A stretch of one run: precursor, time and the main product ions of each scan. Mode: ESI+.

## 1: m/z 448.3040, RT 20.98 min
[91.052, 1372];[103.049, 2129];[105.066, 1932];[118.071, 1204];[232.935, 1344];
[272.212, 1149];[275.205, 1204];[286.326, 2688];[287.324, 1400];[289.203, 1177];
[298.272, 1372];[346.267, 1261];[358.253, 1372];[362.274, 1344];[369.249, 1484];
[375.311, 1372];[379.289, 1456];[397.307, 9999];[398.300, 1737];[400.254, 1372];
[412.331, 1512];[414.297, 4257];[427.390, 1344];[429.208, 2073];[430.337, 1876];
[433.222, 1848];[446.291, 3164];[448.309, 5068]

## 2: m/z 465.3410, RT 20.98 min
[105.052, 1802];[178.134, 1490];[255.131, 1366];[273.173, 1739];[277.201, 2049];
[286.303, 1832];[287.309, 2112];[293.230, 2981];[301.165, 1460];[311.209, 1739];
[319.228, 1957];[330.217, 1739];[331.156, 1366];[337.235, 1832];[339.257, 2422];
[353.254, 2267];[356.298, 2142];[363.318, 1645];[380.208, 1366];[395.273, 3415];
[397.292, 1925];[412.277, 1863];[413.309, 9999];[414.285, 2267];[415.297, 3073];
[429.248, 1428];[446.254, 1863];[463.285, 2329]

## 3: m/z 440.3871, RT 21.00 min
[95.084, 289];[105.068, 1341];[109.099, 263];[111.038, 289];[121.096, 220];
[135.117, 263];[255.229, 234];[271.215, 1009];[272.232, 231];[295.241, 224];
[297.247, 231];[299.230, 263];[331.192, 202];[351.301, 3879];[352.299, 1432];
[357.278, 909];[358.273, 407];[367.290, 584];[369.013, 271];[369.311, 9999];
[370.318, 2408];[371.332, 721];[385.299, 404];[387.322, 4355];[388.330, 418];
[396.290, 220];[403.305, 303];[438.290, 718]

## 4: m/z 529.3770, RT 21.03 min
[95.076, 1918];[99.040, 2005];[105.063, 3923];[106.101, 2095];[120.078, 1858];
[265.185, 1918];[287.156, 5102];[319.230, 3423];[335.216, 4040];[336.195, 1711];
[337.235, 3686];[339.286, 3008];[349.251, 2566];[367.294, 2005];[373.267, 1711];
[376.204, 1888];[455.337, 7402];[456.352, 7372];[457.312, 3657];[458.293, 1918];
[473.363, 2802];[474.346, 3628];[475.323, 9999];[476.306, 1828];[477.320, 2595];
[493.314, 8612];[526.331, 2861];[527.325, 3186]

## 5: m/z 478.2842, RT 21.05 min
[105.077, 1389];[106.067, 526];[107.087, 599];[109.095, 965];[123.041, 409];
[265.179, 651];[277.229, 972];[286.312, 1557];[289.156, 526];[295.222, 2925];
[295.341, 563];[296.220, 1600];[306.261, 870];[307.291, 526];[331.181, 563];
[337.273, 9999];[338.280, 1294];[339.277, 636];[344.249, 446];[345.253, 490];
[348.199, 592];[355.260, 424];[409.304, 9896];[410.308, 1695];[427.322, 4831];
[428.331, 804];[459.331, 438];[476.344, 475]

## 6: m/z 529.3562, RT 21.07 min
[91.050, 438];[101.052, 316];[103.048, 401];[105.069, 929];[121.063, 3464];
[285.056, 311];[285.307, 302];[287.160, 948];[293.184, 368];[319.244, 330];
[337.259, 575];[338.253, 500];[355.296, 358];[367.257, 349];[373.279, 424];
[391.199, 448];[413.320, 306];[455.331, 801];[456.349, 655];[457.310, 1056];
[473.352, 443];[474.345, 929];[475.314, 9999];[476.317, 3130];[477.326, 745];
[493.329, 3239];[494.330, 915];[526.377, 354]

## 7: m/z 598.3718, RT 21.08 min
[101.052, 1805];[105.065, 1026];[107.080, 520];[120.076, 1333];[293.238, 486];
[325.268, 440];[335.234, 600];[337.241, 1445];[343.287, 593];[355.260, 9999];
[356.271, 2937];[357.199, 2098];[359.210, 859];[380.319, 433];[387.282, 400];
[408.282, 553];[412.279, 2431];[414.280, 406];[430.292, 573];[448.319, 980];
[486.281, 1026];[548.346, 1179];[563.340, 433];[565.353, 466];[580.358, 660];
[583.406, 506];[596.359, 786];[598.364, 933]

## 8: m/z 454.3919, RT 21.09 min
[105.071, 1420];[109.094, 651];[119.081, 575];[271.207, 803];[275.191, 533];
[296.127, 2112];[297.124, 852];[298.135, 512];[310.100, 526];[328.153, 782];
[363.304, 1911];[364.321, 443];[365.321, 4140];[366.333, 776];[381.318, 2257];
[382.311, 519];[383.333, 9999];[384.334, 3955];[385.327, 824];[399.315, 713];
[401.342, 741];[402.331, 637];[417.323, 776];[418.331, 720];[419.326, 609];
[421.202, 630];[436.256, 637];[438.278, 644]

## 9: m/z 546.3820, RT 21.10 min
[91.050, 347];[93.063, 317];[103.050, 1026];[105.064, 241];[121.062, 5449];
[122.062, 384];[337.252, 253];[355.259, 992];[356.262, 269];[373.271, 214];
[475.318, 9999];[476.318, 3613];[477.325, 735];[493.331, 9272];[494.336, 3332];
[495.336, 529];[511.335, 403];[512.336, 218]

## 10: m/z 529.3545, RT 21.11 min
[91.052, 530];[103.051, 1061];[105.069, 637];[121.061, 4560];[122.065, 678];
[289.173, 360];[291.148, 254];[321.176, 307];[337.258, 1269];[338.321, 295];
[355.273, 1080];[356.279, 538];[357.276, 269];[374.248, 273];[382.257, 352];
[413.307, 462];[415.337, 307];[455.315, 295];[456.346, 496];[457.291, 439];
[474.326, 318];[475.321, 9999];[476.319, 4780];[477.314, 583];[493.328, 4946];
[493.519, 280];[494.324, 1269];[527.264, 311]

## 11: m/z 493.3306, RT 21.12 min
[98.103, 1709];[107.089, 1456];[108.070, 1518];[118.075, 1772];[121.054, 3418];
[153.064, 1550];[271.221, 2309];[275.102, 1518];[286.318, 4050];[287.140, 1898];
[290.210, 3923];[300.144, 1614];[319.204, 1645];[337.261, 1961];[345.146, 2088];
[371.225, 1677];[380.332, 9999];[439.344, 1867];[440.321, 1772];[441.285, 1614];
[456.335, 3164];[459.314, 2120];[473.222, 1487];[475.320, 8827];[476.330, 4272];
[477.331, 3703];[491.249, 1550];[491.324, 1550]

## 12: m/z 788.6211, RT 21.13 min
[323.223, 76];[333.191, 128];[352.246, 134];[353.207, 86];[355.265, 104];
[365.324, 123];[380.320, 499];[381.328, 308];[382.326, 118];[423.258, 78];
[427.271, 121];[437.267, 113];[443.306, 81];[455.079, 85];[460.330, 91];
[464.329, 75];[469.362, 99];[476.293, 116];[477.309, 101];[478.250, 91];
[479.266, 101];[481.220, 94];[481.360, 78];[510.446, 75];[551.313, 161];
[578.500, 79];[712.273, 88];[788.614, 9999]

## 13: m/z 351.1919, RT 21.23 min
[105.065, 9999];[107.068, 3602];[121.117, 1544];[126.034, 3089];[139.156, 2572];
[144.060, 1691];[257.051, 1764];[263.059, 2279];[263.228, 3161];[271.197, 2647];
[277.077, 3969];[277.978, 1544];[279.173, 1471];[289.171, 4777];[299.198, 4044];
[301.029, 3014];[307.210, 2572];[315.205, 3455];[315.892, 1764];[316.056, 3089];
[316.269, 1985];[317.273, 2572];[331.182, 1911];[333.264, 5952];[334.215, 3602];
[335.244, 1471];[349.110, 2426];[349.210, 6910]

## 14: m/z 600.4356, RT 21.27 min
[101.056, 9999];[105.066, 922];[274.143, 760];[299.260, 760];[313.273, 834];
[317.172, 784];[333.203, 1083];[335.218, 2927];[345.177, 934];[355.259, 1432];
[356.266, 1021];[387.270, 747];[410.291, 722];[411.330, 747];[412.283, 1009];
[414.302, 5727];[415.304, 1470];[443.302, 897];[455.320, 1357];[456.333, 1133];
[457.335, 1556];[547.348, 2042];[548.341, 1444];[565.395, 1307];[566.344, 1083];
[567.366, 1033];[583.385, 1606];[598.397, 1693]

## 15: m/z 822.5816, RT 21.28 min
[116.112, 900];[133.092, 1067];[135.109, 857];[333.129, 983];[335.203, 920];
[341.171, 1234];[351.184, 857];[359.217, 1234];[389.092, 1025];[430.284, 857];
[436.326, 920];[443.303, 1088];[465.216, 879];[493.292, 1130];[506.995, 879];
[511.167, 1213];[511.325, 857];[512.331, 1589];[513.274, 1694];[514.245, 1004];
[515.310, 1150];[540.372, 1067];[651.212, 900];[723.991, 1025];[755.524, 962];
[805.560, 2113];[806.605, 1904];[822.572, 9999]

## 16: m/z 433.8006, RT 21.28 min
[105.063, 9999];[106.078, 1529];[110.054, 1108];[117.064, 1020];[133.094, 820];
[140.051, 1020];[206.146, 975];[268.088, 953];[271.258, 953];[275.210, 1263];
[279.222, 953];[284.127, 1420];[291.220, 931];[292.192, 909];[315.121, 820];
[324.277, 998];[330.180, 865];[339.260, 820];[357.208, 1618];[361.266, 975];
[381.212, 1131];[383.362, 842];[391.200, 842];[396.230, 1042];[406.356, 820];
[415.112, 909];[418.259, 1153];[431.226, 842]

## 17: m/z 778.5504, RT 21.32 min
[177.122, 444];[277.211, 334];[295.219, 644];[297.089, 377];[301.238, 304];
[309.189, 554];[336.211, 475];[339.270, 687];[355.249, 328];[391.234, 341];
[414.301, 420];[432.293, 322];[441.283, 584];[449.262, 389];[465.257, 560];
[466.430, 353];[467.260, 1052];[468.253, 560];[468.509, 341];[469.268, 481];
[510.335, 377];[586.130, 322];[591.356, 365];[761.524, 2202];[762.514, 1368];
[763.514, 420];[764.498, 316];[778.554, 9999]

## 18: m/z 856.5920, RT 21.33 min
[101.055, 3095];[261.185, 3872];[267.038, 3161];[275.216, 3095];[304.082, 3420];
[313.258, 3420];[320.235, 3095];[337.233, 3161];[355.262, 9999];[356.253, 9550];
[369.174, 3676];[410.144, 3420];[412.288, 8193];[413.280, 9418];[414.286, 7934];
[417.262, 4646];[432.280, 4194];[444.159, 2839];[445.261, 3935];[469.119, 3291];
[502.306, 3032];[504.782, 3742];[543.449, 2903];[545.331, 5869];[547.231, 5224];
[838.564, 2903];[839.599, 2839];[840.599, 5937]

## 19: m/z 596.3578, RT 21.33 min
[101.054, 804];[105.065, 836];[308.100, 414];[309.185, 430];[313.280, 629];
[337.245, 1424];[339.258, 756];[355.277, 661];[356.253, 438];[380.351, 573];
[383.299, 533];[387.199, 518];[393.284, 908];[401.310, 1258];[402.304, 605];
[414.307, 1568];[455.333, 9999];[456.339, 2468];[457.348, 485];[489.313, 549];
[496.380, 414];[543.343, 836];[544.379, 693];[577.348, 478];[582.314, 438];
[593.425, 844];[594.258, 796];[594.419, 1409]

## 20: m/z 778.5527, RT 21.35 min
[279.205, 257];[311.218, 434];[333.201, 272];[335.224, 303];[336.232, 247];
[337.225, 278];[338.249, 323];[339.242, 298];[349.261, 262];[355.240, 247];
[373.045, 242];[374.072, 303];[384.316, 288];[397.238, 272];[411.155, 404];
[417.226, 247];[433.316, 242];[466.297, 242];[467.260, 535];[468.237, 252];
[468.361, 283];[487.305, 434];[589.551, 288];[707.203, 262];[761.530, 1272];
[762.515, 798];[764.503, 242];[778.546, 9999]

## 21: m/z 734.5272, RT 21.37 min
[133.073, 157];[265.152, 270];[267.192, 257];[291.057, 144];[309.318, 209];
[329.122, 168];[335.218, 664];[353.199, 237];[355.221, 173];[357.261, 164];
[367.253, 168];[371.229, 173];[391.263, 166];[417.165, 157];[421.217, 356];
[422.245, 308];[423.304, 323];[424.291, 222];[425.228, 261];[498.380, 151];
[549.490, 149];[563.513, 173];[591.358, 173];[717.497, 2307];[718.512, 918];
[719.490, 481];[732.525, 406];[734.525, 9999]

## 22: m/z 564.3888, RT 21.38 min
[109.045, 530];[286.205, 540];[291.196, 641];[297.219, 781];[313.232, 540];
[319.251, 601];[321.256, 1221];[339.276, 1111];[340.278, 601];[349.117, 760];
[349.214, 641];[371.236, 641];[396.312, 580];[412.263, 801];[414.304, 1231];
[415.285, 540];[418.201, 540];[433.248, 601];[510.389, 630];[521.369, 550];
[525.337, 691];[528.369, 9999];[529.367, 4543];[530.369, 1752];[546.373, 680];
[547.357, 641];[562.218, 641];[562.413, 710]

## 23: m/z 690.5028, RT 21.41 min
[309.191, 223];[327.185, 270];[335.220, 949];[336.213, 239];[337.236, 231];
[347.263, 239];[357.273, 259];[366.281, 226];[377.225, 1219];[378.235, 479];
[379.220, 204];[380.232, 212];[381.251, 182];[383.178, 182];[397.239, 456];
[414.289, 281];[487.276, 187];[503.304, 308];[547.324, 611];[629.446, 327];
[630.451, 212];[673.479, 3996];[673.717, 209];[674.466, 2077];[675.472, 572];
[687.462, 187];[688.434, 407];[690.493, 9999]

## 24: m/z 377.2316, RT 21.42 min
[105.063, 605];[113.140, 198];[264.167, 287];[273.187, 245];[275.186, 227];
[277.215, 216];[278.209, 311];[283.219, 216];[291.126, 210];[300.004, 186];
[315.189, 994];[316.196, 216];[317.214, 216];[323.283, 305];[324.269, 281];
[334.144, 204];[339.210, 353];[341.267, 455];[342.305, 227];[344.147, 240];
[349.097, 216];[353.213, 198];[357.276, 287];[358.304, 449];[359.289, 419];
[361.245, 257];[375.208, 353];[377.229, 9999]

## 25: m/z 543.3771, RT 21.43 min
[105.076, 542];[263.157, 413];[275.194, 521];[293.226, 542];[319.244, 589];
[335.225, 1124];[335.351, 596];[337.252, 2580];[338.247, 548];[339.217, 447];
[345.137, 433];[354.278, 9999];[355.276, 2612];[356.274, 487];[357.279, 731];
[372.281, 2201];[373.374, 528];[390.301, 1598];[413.294, 447];[443.004, 427];
[487.345, 427];[490.332, 576];[504.341, 1178];[505.351, 1219];[508.372, 1212];
[525.349, 745];[541.189, 616];[541.358, 569]

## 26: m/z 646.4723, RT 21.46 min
[329.186, 220];[333.202, 1001];[335.215, 9999];[336.222, 1617];[337.219, 357];
[503.300, 464];[629.444, 2954];[630.452, 1517];[631.462, 277];[646.467, 4892]

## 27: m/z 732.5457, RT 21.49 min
[291.209, 1990];[309.238, 883];[315.176, 505];[335.221, 2160];[336.211, 668];
[343.267, 497];[349.241, 1106];[357.200, 475];[367.220, 482];[407.284, 1470];
[413.251, 505];[419.245, 512];[420.265, 720];[421.230, 497];[422.228, 564];
[423.255, 1180];[424.317, 460];[432.285, 638];[465.336, 497];[520.172, 520];
[523.379, 638];[711.349, 557];[713.513, 505];[715.492, 1863];[716.545, 824];
[717.507, 1715];[730.412, 831];[732.536, 9999]

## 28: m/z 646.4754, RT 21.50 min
[309.188, 322];[333.198, 759];[335.218, 9999];[336.219, 2507];[337.242, 222];
[503.307, 566];[629.443, 3576];[630.445, 1523];[631.443, 350];[644.382, 202];
[646.472, 6132]

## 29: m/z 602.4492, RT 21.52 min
[101.053, 334];[133.087, 422];[177.118, 411];[265.165, 378];[309.187, 829];
[335.224, 785];[353.221, 626];[355.269, 658];[356.266, 440];[371.227, 560];
[397.235, 531];[414.308, 1171];[415.287, 524];[441.275, 356];[459.274, 2159];
[460.277, 724];[469.256, 305];[541.409, 345];[570.410, 316];[582.392, 313];
[583.408, 382];[585.417, 9862];[585.658, 356];[586.421, 3103];[587.424, 858];
[588.395, 331];[600.353, 465];[602.444, 9999]

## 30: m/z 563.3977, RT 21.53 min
[107.086, 287];[109.097, 252];[119.076, 497];[123.071, 404];[321.266, 565];
[335.241, 768];[336.229, 449];[339.271, 2043];[340.268, 517];[353.246, 429];
[355.247, 287];[357.305, 236];[370.162, 236];[371.260, 685];[414.284, 478];
[455.307, 236];[509.377, 388];[510.354, 342];[511.367, 268];[527.370, 943];
[528.366, 9999];[528.976, 345];[529.376, 4787];[530.372, 868];[545.377, 433];
[546.385, 1460];[547.371, 720];[561.293, 258]

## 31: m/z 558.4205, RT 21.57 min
[105.065, 339];[117.090, 339];[124.031, 311];[133.086, 1108];[265.156, 278];
[309.189, 839];[313.289, 442];[321.289, 417];[322.245, 319];[327.226, 274];
[337.228, 294];[353.220, 519];[355.257, 303];[365.272, 454];[371.228, 1202];
[387.150, 323];[409.293, 466];[415.253, 3737];[416.244, 712];[417.245, 319];
[453.335, 1072];[497.353, 572];[498.387, 278];[504.386, 327];[541.392, 9999];
[542.392, 4238];[543.397, 679];[558.421, 7319]

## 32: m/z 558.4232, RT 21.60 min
[105.069, 290];[133.085, 438];[283.179, 219];[309.178, 492];[317.210, 682];
[319.225, 212];[327.214, 324];[347.281, 229];[353.208, 475];[365.277, 331];
[371.230, 763];[397.252, 207];[409.328, 231];[415.251, 3276];[416.260, 658];
[453.346, 436];[454.344, 202];[497.373, 534];[505.325, 280];[539.305, 212];
[541.393, 9999];[542.399, 3484];[543.394, 697];[558.421, 5732]

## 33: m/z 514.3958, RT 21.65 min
[105.059, 318];[133.087, 1094];[277.212, 253];[278.228, 219];[283.172, 674];
[295.212, 217];[309.194, 236];[327.201, 1031];[335.214, 219];[353.234, 242];
[355.262, 697];[356.252, 323];[357.285, 242];[358.285, 475];[359.284, 520];
[365.277, 660];[371.227, 3120];[372.226, 942];[397.263, 543];[409.319, 590];
[453.336, 599];[497.366, 9999];[498.365, 1720];[499.395, 264];[500.370, 247]

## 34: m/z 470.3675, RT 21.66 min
[95.081, 430];[105.068, 696];[133.092, 367];[259.222, 343];[277.214, 788];
[279.207, 450];[281.185, 396];[283.173, 1146];[293.208, 309];[321.254, 566];
[327.203, 5068];[328.199, 943];[329.188, 411];[333.197, 430];[335.216, 986];
[339.266, 1039];[340.273, 440];[365.291, 890];[371.239, 372];[409.304, 1349];
[415.314, 2190];[416.328, 556];[452.268, 329];[453.338, 9999];[454.350, 1997];
[455.347, 372];[468.268, 585];[470.369, 1605]

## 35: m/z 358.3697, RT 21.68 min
[103.046, 79];[105.067, 1151];[106.068, 517];[277.215, 118];[307.249, 57];
[325.310, 77];[340.229, 58];[340.342, 75];[356.364, 65];[358.366, 9999]

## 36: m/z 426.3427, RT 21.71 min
[89.052, 289];[105.067, 629];[106.062, 496];[133.079, 1026];[277.224, 280];
[283.178, 5463];[284.171, 401];[291.073, 1073];[292.099, 422];[308.128, 784];
[315.204, 345];[321.264, 560];[336.119, 319];[355.254, 629];[365.283, 2219];
[366.083, 276];[366.289, 224];[373.270, 500];[379.231, 241];[381.131, 315];
[389.320, 228];[392.292, 323];[409.094, 470];[409.313, 9999];[409.742, 233];
[410.318, 2636];[411.328, 763];[424.285, 379]

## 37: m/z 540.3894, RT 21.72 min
[105.066, 315];[337.250, 396];[355.262, 9999];[356.266, 2558];[357.273, 341];
[373.272, 2314];[374.277, 718];[540.395, 230]

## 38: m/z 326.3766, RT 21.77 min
[103.049, 213];[105.067, 2617];[106.079, 83];[122.094, 145];[275.192, 76];
[326.376, 9999]

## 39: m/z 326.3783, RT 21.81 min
[103.049, 187];[105.068, 1775];[106.070, 156];[122.092, 124];[326.377, 9999]

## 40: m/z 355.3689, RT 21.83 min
[103.047, 841];[105.066, 9999];[106.071, 826];[122.096, 482];[324.325, 1082];
[325.333, 397];[338.345, 221];[355.370, 1060]

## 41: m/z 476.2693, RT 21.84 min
[105.064, 1014];[122.085, 308];[136.019, 291];[147.036, 297];[277.204, 439];
[294.144, 291];[295.228, 516];[311.218, 510];[313.280, 457];[316.209, 421];
[328.122, 344];[335.236, 682];[338.222, 516];[353.244, 2010];[371.258, 2876];
[372.280, 415];[397.207, 392];[415.208, 646];[415.309, 291];[416.218, 587];
[433.232, 9999];[434.235, 1388];[435.231, 344];[442.346, 297];[443.292, 617];
[457.308, 356];[458.267, 403];[474.270, 551]

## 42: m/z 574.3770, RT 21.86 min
[119.085, 214];[337.245, 483];[355.261, 9999];[356.264, 3589];[357.274, 221];
[373.271, 3125];[374.277, 1217];[572.457, 578];[574.377, 810]

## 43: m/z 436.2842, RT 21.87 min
[91.055, 9999];[99.015, 3178];[142.111, 3332];[271.054, 3488];[273.165, 3332];
[275.205, 6664];[284.139, 3877];[293.227, 3877];[295.184, 3257];[296.220, 3257];
[307.127, 3257];[321.220, 3178];[349.039, 3178];[350.233, 3488];[355.261, 4960];
[368.695, 3877];[385.242, 3642];[386.379, 4340];[399.214, 3720];[403.225, 5580];
[411.275, 3567];[416.285, 4419];[418.198, 4340];[419.220, 4729];[420.275, 4650];
[420.408, 3257];[434.310, 5815];[436.285, 5737]

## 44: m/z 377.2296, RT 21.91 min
[277.221, 321];[317.207, 9999];[318.212, 2098];[377.230, 2514]

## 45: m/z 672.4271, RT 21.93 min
[95.083, 345];[105.084, 459];[121.070, 286];[150.116, 286];[289.131, 308];
[313.273, 6362];[314.292, 837];[315.181, 297];[315.336, 448];[317.208, 302];
[318.232, 319];[331.284, 9999];[332.288, 3466];[333.204, 270];[336.226, 340];
[353.244, 416];[355.254, 842];[365.263, 788];[366.232, 416];[375.047, 275];
[377.233, 3029];[378.235, 864];[422.961, 292];[444.304, 362];[475.323, 399];
[493.336, 340];[655.402, 669];[670.455, 702]

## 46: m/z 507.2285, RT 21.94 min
[95.082, 1410];[104.032, 2435];[105.036, 9999];[106.030, 1378];[115.051, 4069];
[136.046, 1603];[256.107, 1410];[267.154, 1538];[272.133, 1410];[300.200, 1731];
[303.114, 1699];[311.199, 1891];[321.253, 1443];[335.153, 2595];[335.228, 1987];
[339.221, 1443];[353.246, 7787];[355.250, 2917];[371.253, 3044];[380.330, 2212];
[403.299, 1634];[416.320, 1538];[447.269, 1443];[453.246, 2949];[455.352, 1378];
[488.310, 1506];[504.300, 1474];[505.219, 1378]

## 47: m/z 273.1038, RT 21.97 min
[95.089, 229];[103.087, 199];[105.051, 352];[110.058, 153];[111.063, 235];
[113.037, 698];[114.033, 183];[116.045, 245];[120.075, 82];[131.069, 204];
[134.160, 87];[139.909, 66];[140.050, 2268];[141.059, 240];[158.042, 209];
[167.049, 759];[168.041, 194];[181.148, 76];[185.060, 214];[189.028, 107];
[195.077, 122];[208.238, 66];[254.175, 148];[255.084, 240];[257.144, 194];
[271.060, 183];[273.102, 9999]

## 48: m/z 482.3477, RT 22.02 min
[91.048, 219];[105.067, 558];[119.083, 283];[277.210, 219];[311.276, 464];
[339.269, 1029];[340.275, 515];[357.277, 9999];[358.284, 2380];[375.283, 259];
[429.299, 356]

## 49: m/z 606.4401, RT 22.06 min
[107.083, 295];[111.044, 252];[135.112, 221];[295.230, 329];[314.184, 326];
[315.207, 252];[321.250, 489];[335.233, 471];[339.267, 827];[340.262, 271];
[414.285, 929];[419.230, 237];[433.257, 224];[534.388, 501];[535.398, 280];
[552.409, 1927];[553.401, 1448];[570.411, 9999];[570.943, 240];[571.420, 4196];
[571.635, 286];[572.409, 1147];[588.423, 2807];[589.430, 1704];[590.428, 637];
[591.308, 264];[603.348, 341];[604.311, 815]

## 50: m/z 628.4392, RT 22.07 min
[105.063, 1129];[303.155, 1203];[315.195, 3149];[316.199, 1777];[320.144, 1296];
[331.181, 1907];[331.264, 1426];[333.190, 1981];[335.221, 9999];[336.222, 2648];
[337.235, 5183];[341.232, 1481];[355.266, 3424];[357.198, 1185];[373.261, 1759];
[437.296, 2204];[470.227, 1407];[472.326, 1093];[473.313, 1055];[497.356, 1277];
[576.438, 1093];[594.345, 1333];[610.435, 2092];[611.441, 1759];[612.446, 1370];
[625.324, 1259];[625.453, 1777];[626.392, 3610]

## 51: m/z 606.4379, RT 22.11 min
[105.068, 298];[339.267, 608];[340.273, 204];[552.400, 1874];[553.408, 951];
[554.414, 238];[570.414, 9999];[571.413, 4218];[572.424, 904];[588.424, 2636];
[589.427, 1131];[590.433, 204]

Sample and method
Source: Niallia circulans
Mass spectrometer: micrOTOF-Q II
Preparation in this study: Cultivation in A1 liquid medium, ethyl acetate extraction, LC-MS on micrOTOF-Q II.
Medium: A1 liquid medium
Material: culture extract
Extract: ethyl acetate
Title: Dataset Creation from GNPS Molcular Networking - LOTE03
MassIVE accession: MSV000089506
